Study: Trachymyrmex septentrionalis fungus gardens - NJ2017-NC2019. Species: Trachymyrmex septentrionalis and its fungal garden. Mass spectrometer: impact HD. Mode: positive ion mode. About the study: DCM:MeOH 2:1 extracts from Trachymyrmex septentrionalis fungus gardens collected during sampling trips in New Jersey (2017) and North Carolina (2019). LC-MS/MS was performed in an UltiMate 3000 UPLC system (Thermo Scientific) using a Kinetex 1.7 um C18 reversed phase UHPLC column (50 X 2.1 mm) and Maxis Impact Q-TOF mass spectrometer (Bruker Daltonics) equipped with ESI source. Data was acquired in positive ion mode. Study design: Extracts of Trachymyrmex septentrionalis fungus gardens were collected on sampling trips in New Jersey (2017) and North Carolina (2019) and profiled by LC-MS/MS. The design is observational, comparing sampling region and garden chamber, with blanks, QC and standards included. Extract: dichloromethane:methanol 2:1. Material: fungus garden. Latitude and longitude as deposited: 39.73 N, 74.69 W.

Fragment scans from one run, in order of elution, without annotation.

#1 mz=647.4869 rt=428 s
95.055,1|107.058,1|147.093,1|149.075,1|151.050,1|177.033,3|
184.054,2|191.090,1|221.101,1|223.083,1|313.261,3|335.211,10|
336.214,3|337.225,2|391.240,8|392.242,2|393.210,2|489.357,1|
491.370,1|507.359,1|515.336,1|533.374,1|628.458,1|644.456,3|
644.557,1|645.352,1|645.474,12|647.487,100

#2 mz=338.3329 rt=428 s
97.074,4|256.252,5|297.323,4|336.220,3|338.332,100

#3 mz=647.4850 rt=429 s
95.055,2|135.095,1|145.004,1|147.092,1|149.070,1|165.068,1|
177.035,5|221.061,1|221.099,1|235.116,1|313.262,2|317.161,1|
333.192,2|335.211,16|336.213,2|337.214,1|391.172,1|391.237,8|
392.238,2|393.248,1|411.350,1|515.440,1|533.382,1|644.453,3|
644.487,3|644.598,1|645.473,12|647.485,100

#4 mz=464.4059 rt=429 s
81.038,6|93.039,3|95.057,8|107.057,5|109.075,3|110.069,3|
121.075,7|131.060,3|135.093,6|137.035,4|137.109,4|149.110,5|
172.114,3|208.151,4|226.164,15|236.151,7|254.160,18|255.168,7|
292.288,5|418.396,4|419.402,4|436.411,42|437.413,14|438.418,3|
446.393,29|447.398,9|462.401,4|464.406,100

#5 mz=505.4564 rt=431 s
95.057,2|109.071,2|112.094,1|149.107,1|176.095,1|181.062,2|
241.184,1|430.360,2|445.293,1|461.337,2|462.335,2|463.355,1|
465.368,3|489.396,1|502.369,2|503.305,2|503.333,3|503.404,25|
503.439,22|505.455,100

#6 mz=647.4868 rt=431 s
95.055,2|109.073,1|111.089,1|123.091,1|125.072,1|145.005,1|
161.112,2|177.036,2|177.144,1|184.057,1|313.264,3|314.266,2|
333.191,2|335.211,13|336.211,3|337.222,1|389.229,2|391.198,1|
391.239,8|392.240,3|393.249,1|501.381,1|547.397,1|644.466,4|
644.524,3|645.307,1|645.467,14|647.486,100

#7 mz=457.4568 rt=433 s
67.021,5|69.038,4|81.039,37|83.055,10|85.070,7|93.040,7|
95.056,100|96.060,7|97.072,20|109.074,57|111.089,9|113.070,10|
123.092,29|124.094,4|137.109,8|149.075,4|151.124,12|203.089,9|
231.125,4|347.363,4|403.422,20|404.424,4|411.357,6|421.432,8|
454.432,5|455.327,7

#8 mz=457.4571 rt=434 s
67.021,14|69.037,4|79.022,4|81.039,38|83.054,12|85.070,6|
95.056,100|96.061,8|97.072,22|109.074,50|110.077,4|111.090,13|
113.069,15|123.091,36|124.094,5|137.109,17|151.125,12|203.088,6|
403.425,28|404.430,10|411.359,5|421.438,7|455.336,4

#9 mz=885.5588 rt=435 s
459.220,1|503.243,1|515.243,4|516.248,1|533.252,1|547.269,4|
548.271,2|575.264,20|576.266,8|577.279,1|585.371,1|592.266,1|
593.276,3|594.274,2|825.532,3|826.553,1|827.555,5|828.552,2|
869.567,2|881.613,3|882.624,3|883.632,9|885.556,100

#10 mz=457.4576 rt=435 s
67.021,14|69.037,5|81.039,37|83.055,10|95.056,100|96.060,9|
97.072,18|109.074,51|110.077,7|111.090,10|113.069,13|123.091,34|
125.107,5|137.109,13|151.125,7|403.423,22|404.425,9|421.433,8

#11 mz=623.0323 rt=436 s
269.926,4|287.937,5|289.931,5|290.915,5|329.947,4|331.945,12|
333.941,4|351.951,8|373.956,4|393.963,22|395.961,4|413.970,15|
415.967,12|455.982,17|457.980,6|475.989,22|477.986,38|540.004,93|
541.006,9|558.015,30|623.032,100

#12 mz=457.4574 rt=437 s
67.021,9|69.037,6|81.038,34|82.042,4|83.055,9|95.056,100|
96.060,9|97.072,16|109.074,50|111.090,12|113.069,13|123.091,32|
124.094,4|137.109,18|151.126,6|403.423,17|404.425,5|421.434,8

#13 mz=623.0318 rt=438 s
269.922,5|289.931,6|331.944,11|351.952,8|352.937,5|393.964,23|
413.969,10|415.967,14|455.984,19|457.976,6|475.990,20|477.985,35|
540.005,94|541.007,9|558.014,32|623.032,100

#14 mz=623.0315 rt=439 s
269.925,5|289.932,5|291.927,4|331.944,10|351.950,7|352.935,4|
353.947,4|373.957,4|393.964,19|413.970,11|415.965,12|455.982,17|
457.979,5|475.989,21|477.985,32|540.003,89|541.008,9|558.015,31|
623.031,100

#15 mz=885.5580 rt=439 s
437.192,2|438.181,1|459.213,1|473.232,1|515.242,3|516.249,1|
533.259,1|547.268,5|548.272,2|575.265,16|576.268,6|577.270,1|
592.262,1|593.271,3|594.280,1|607.250,1|825.534,3|826.541,1|
827.547,3|828.556,1|869.566,2|881.611,1|882.615,1|883.630,4|
885.556,100

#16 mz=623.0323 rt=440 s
287.934,4|289.930,6|290.915,4|291.928,4|329.949,4|331.944,10|
351.950,8|352.938,4|353.947,5|373.956,4|393.963,19|413.970,14|
415.966,14|455.983,19|457.978,6|475.990,23|477.986,34|540.004,92|
541.006,9|558.014,31|623.032,100

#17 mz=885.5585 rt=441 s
437.190,3|515.240,3|516.248,2|533.254,1|547.267,5|548.272,2|
575.265,19|576.267,6|577.278,1|592.268,2|593.277,3|594.282,1|
825.535,4|826.536,1|827.546,2|828.553,1|869.571,1|882.631,1|
883.616,2|885.557,100

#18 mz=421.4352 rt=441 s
81.039,5|95.056,11|97.073,5|107.058,5|109.073,9|114.101,4|
119.062,5|133.076,4|135.092,7|137.108,5|153.032,100|154.037,9|
189.144,5|205.179,4|419.343,10

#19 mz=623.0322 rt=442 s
125.966,4|269.924,5|287.938,5|289.931,8|290.915,6|311.936,6|
329.950,5|331.944,15|349.956,4|351.952,9|352.938,4|353.947,5|
373.956,5|393.964,26|395.960,5|413.971,15|415.967,14|455.983,20|
457.981,6|475.990,24|477.985,36|540.004,100|541.006,10|558.016,37|
621.449,8|623.031,100

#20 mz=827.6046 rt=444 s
125.071,1|147.092,2|184.054,1|313.262,2|319.216,4|321.234,1|
505.344,1|529.347,10|530.353,4|531.363,8|532.366,4|653.475,2|
655.493,6|656.499,2|824.586,2|824.640,2|825.588,28|825.684,1|
827.604,100

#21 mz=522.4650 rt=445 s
95.057,1|100.083,1|109.074,1|121.074,1|133.078,1|147.093,1|
154.102,1|161.110,1|175.125,1|189.145,1|215.163,1|257.207,1|
270.303,1|298.337,1|422.372,1|440.387,1|446.397,1|494.464,1|
495.472,1|519.387,1|519.432,1|519.477,1|520.387,1|520.444,1|
520.577,1|522.464,100

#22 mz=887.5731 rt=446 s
515.241,7|547.267,17|548.276,10|575.265,58|576.268,23|577.271,5|
593.277,5|825.538,5|885.558,100|887.571,73

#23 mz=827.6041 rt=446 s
319.214,7|529.347,15|530.351,4|531.359,8|653.481,5|655.492,6|
656.496,4|824.586,5|825.465,3|825.590,57|827.602,100

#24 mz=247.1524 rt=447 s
83.029,4|107.032,11|124.061,100|125.062,5|148.063,28|165.095,6

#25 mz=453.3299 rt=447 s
81.038,9|95.055,7|97.071,6|109.075,15|111.090,6|123.089,5|
135.093,7|187.017,100|188.020,12|219.082,5|296.291,5|450.402,6|
451.253,5|453.332,8

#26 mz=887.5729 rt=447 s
515.240,11|516.247,5|533.255,5|547.268,28|548.276,10|575.263,88|
576.267,40|593.270,6|825.538,7|827.554,5|828.544,5|869.566,5|
884.615,5|885.558,100|887.572,84

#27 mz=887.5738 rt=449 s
515.240,14|547.268,30|548.271,13|575.265,100|576.268,38|577.267,6|
593.279,8|825.534,4|826.545,4|885.557,93|887.568,97

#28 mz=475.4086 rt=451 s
473.342,9|473.393,100|475.409,57

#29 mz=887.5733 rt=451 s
515.242,6|547.267,25|548.270,11|575.264,83|576.269,29|577.266,5|
593.269,9|607.252,5|825.531,5|827.562,8|828.558,5|884.635,5|
885.560,100|887.569,83

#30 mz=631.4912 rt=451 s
317.198,10|373.227,7|628.495,6|629.477,100|631.490,41

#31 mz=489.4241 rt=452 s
487.408,56|489.424,100

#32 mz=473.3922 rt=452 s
81.038,4|95.057,11|110.076,4|267.077,10|283.073,4|323.143,4|
425.372,4|470.324,5|471.320,7|471.365,15|473.392,100

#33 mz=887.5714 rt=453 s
515.246,9|533.261,4|547.269,30|548.273,12|575.264,82|576.262,32|
577.260,5|593.274,9|607.254,6|825.530,8|826.551,5|827.544,11|
828.551,9|869.568,5|884.619,4|885.557,100|887.569,91

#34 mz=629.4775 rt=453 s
123.093,2|149.021,1|166.080,2|223.046,2|313.262,2|317.200,15|
318.198,3|319.215,3|355.057,3|373.226,5|374.231,3|411.356,1|
531.409,1|572.505,2|626.472,3|626.515,2|627.005,1|627.339,1|
627.496,13|629.476,100

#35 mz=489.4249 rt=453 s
487.409,59|489.424,100

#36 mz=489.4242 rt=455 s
487.409,54|489.424,100

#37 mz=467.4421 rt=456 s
69.037,21|81.039,45|83.055,44|95.057,61|97.073,64|105.042,34|
107.057,28|109.074,81|111.091,40|119.059,70|121.075,58|123.091,32|
125.072,21|133.077,67|135.093,48|137.072,21|137.109,22|147.094,72|
149.111,34|151.089,40|161.110,74|163.128,24|165.105,28|175.129,42|
189.146,29|413.409,100|414.413,36|431.417,49

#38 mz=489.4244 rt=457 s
487.408,72|489.424,100

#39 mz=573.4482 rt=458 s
99.053,3|107.056,3|109.074,5|119.057,4|125.989,4|168.115,3|
195.079,5|317.197,62|318.203,8|411.356,25|412.364,5|471.411,5|
473.378,4|570.468,5|570.504,4|571.437,11|571.467,14|573.448,100

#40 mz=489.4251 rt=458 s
487.409,65|489.424,100

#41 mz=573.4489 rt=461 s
95.058,6|109.074,8|111.090,5|125.992,15|263.145,5|317.200,44|
318.202,13|319.215,13|471.421,9|473.350,6|473.429,7|474.353,5|
570.496,5|570.565,7|571.432,26|571.464,22|573.452,100

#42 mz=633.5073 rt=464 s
319.215,8|375.244,5|630.378,18|630.499,5|631.387,8|631.491,100|
633.507,75

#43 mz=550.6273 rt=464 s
83.055,1|85.072,1|121.074,2|123.018,1|153.032,1|156.075,1|
264.252,3|270.228,2|296.325,1|298.335,4|439.372,1|440.384,2|
491.440,2|494.014,1|508.450,1|547.435,3|547.484,3|548.462,3|
548.516,1|548.617,5|550.627,100

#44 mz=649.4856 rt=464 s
81.040,2|141.068,2|185.037,2|193.101,3|203.121,2|204.096,6|
222.103,2|225.095,2|271.112,2|383.131,2|439.196,4|468.351,14|
469.358,5|470.360,3|495.265,15|496.263,3|519.363,5|551.333,9|
552.328,5|594.361,2|607.398,5|634.587,2|646.499,3|646.523,4|
647.336,2|647.468,12|647.526,6|649.482,100

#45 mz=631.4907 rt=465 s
313.262,4|319.213,8|321.228,3|375.243,5|629.373,67|629.472,4|
629.535,4|631.491,100

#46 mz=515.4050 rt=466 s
123.092,2|256.248,11|257.251,3|283.253,9|483.376,58|484.383,21|
485.385,3|512.498,8|513.396,3|513.422,4|513.504,5|515.404,100

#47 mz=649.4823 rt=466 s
109.073,1|149.109,2|161.112,2|185.039,2|193.098,2|203.084,1|
204.095,6|209.061,3|235.080,2|237.095,4|279.219,1|439.200,5|
445.266,2|465.387,2|468.354,13|469.359,7|495.262,30|496.268,5|
497.269,2|501.422,1|551.327,14|552.328,8|607.395,12|608.396,4|
634.574,2|646.532,4|647.459,13|649.480,100

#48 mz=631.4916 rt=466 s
313.265,4|319.215,12|375.247,6|629.373,70|629.541,3|631.490,100

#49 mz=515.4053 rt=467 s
256.251,8|257.253,2|283.252,6|471.416,4|483.377,55|484.381,24|
485.384,3|512.408,3|512.500,7|513.424,4|513.506,3|515.403,100

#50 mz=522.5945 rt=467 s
81.038,1|85.070,1|95.056,1|100.085,1|109.075,1|121.076,1|
123.015,1|123.089,1|124.097,1|133.080,1|151.128,1|152.997,2|
173.113,1|182.135,1|267.181,3|268.287,1|270.230,1|270.303,3|
298.339,3|422.386,1|519.290,1|519.368,1|519.428,1|519.466,2|
520.438,1|520.474,1|520.577,3|522.596,100

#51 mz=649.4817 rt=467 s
109.073,2|121.075,3|123.093,2|163.125,2|193.104,4|204.093,7|
235.083,4|237.093,5|313.259,2|369.220,2|383.134,4|439.194,11|
464.376,2|468.354,14|469.357,6|473.352,2|491.376,2|495.266,37|
496.264,7|551.328,18|552.332,4|607.394,10|608.411,8|609.426,4|
646.452,5|646.500,7|647.467,17|649.481,100
